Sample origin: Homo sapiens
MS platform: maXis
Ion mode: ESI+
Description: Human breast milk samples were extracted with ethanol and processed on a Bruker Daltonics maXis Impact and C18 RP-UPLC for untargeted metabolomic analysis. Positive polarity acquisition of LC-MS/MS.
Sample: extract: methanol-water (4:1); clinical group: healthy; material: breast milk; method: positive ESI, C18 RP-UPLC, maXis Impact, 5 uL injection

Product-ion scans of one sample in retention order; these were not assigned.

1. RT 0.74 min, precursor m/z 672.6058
weak (<10%): 312.008
medium (10-30%): 363.060, 353.095, 321.049, 263.065, 200.042, 191.038, 184.072, 145.056
strong (>30%): 362.097

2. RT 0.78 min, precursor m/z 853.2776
weak (<10%): 512.234, 362.098, 205.091, 126.052
medium (10-30%): 512.175, 366.145, 365.104, 186.078
strong (>30%): 511.163, 204.086

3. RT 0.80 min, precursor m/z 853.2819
weak (<10%): 553.396, 168.065, 138.057
medium (10-30%): 513.185, 512.167, 366.139, 365.101, 186.077
strong (>30%): 511.164, 204.088

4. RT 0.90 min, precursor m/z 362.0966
medium (10-30%): 189.002, 182.031, 145.046
strong (>30%): 305.085, 279.038, 261.025, 191.038, 152.022, 97.034, 91.037

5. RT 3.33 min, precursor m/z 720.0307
medium (10-30%): 211.142, 157.069, 136.077
strong (>30%): 683.386, 588.016, 576.267, 575.923, 183.150, 157.108, 156.079

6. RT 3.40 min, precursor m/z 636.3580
strong (>30%): 627.354, 468.757, 448.229, 420.731, 420.228, 392.226, 294.181, 209.090, 208.107, 183.149

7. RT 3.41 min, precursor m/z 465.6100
strong (>30%): 444.235, 416.242, 296.172, 285.202, 214.130, 197.103, 185.094, 181.096, 129.102, 116.072

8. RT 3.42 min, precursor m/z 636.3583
strong (>30%): 588.350, 448.231, 420.733, 420.228, 363.206, 294.181, 252.108, 208.106, 183.148, 110.072

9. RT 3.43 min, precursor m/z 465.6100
medium (10-30%): 313.198, 86.097
strong (>30%): 444.237, 296.173, 214.129, 197.104, 169.133, 157.094, 129.103, 116.070

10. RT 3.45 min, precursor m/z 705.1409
weak (<10%): 692.719, 659.336, 644.008, 365.229, 211.141, 157.102, 119.085
medium (10-30%): 230.157, 183.149
strong (>30%): 229.155

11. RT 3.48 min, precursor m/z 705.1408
weak (<10%): 656.306, 431.293, 226.155, 185.090, 181.062, 112.088
medium (10-30%): 644.013, 230.157, 183.148
strong (>30%): 229.156

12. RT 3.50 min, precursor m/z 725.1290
weak (<10%): 683.051, 431.795, 383.168, 231.171, 157.108, 86.098, 84.047
medium (10-30%): 227.104, 183.148
strong (>30%): 229.155
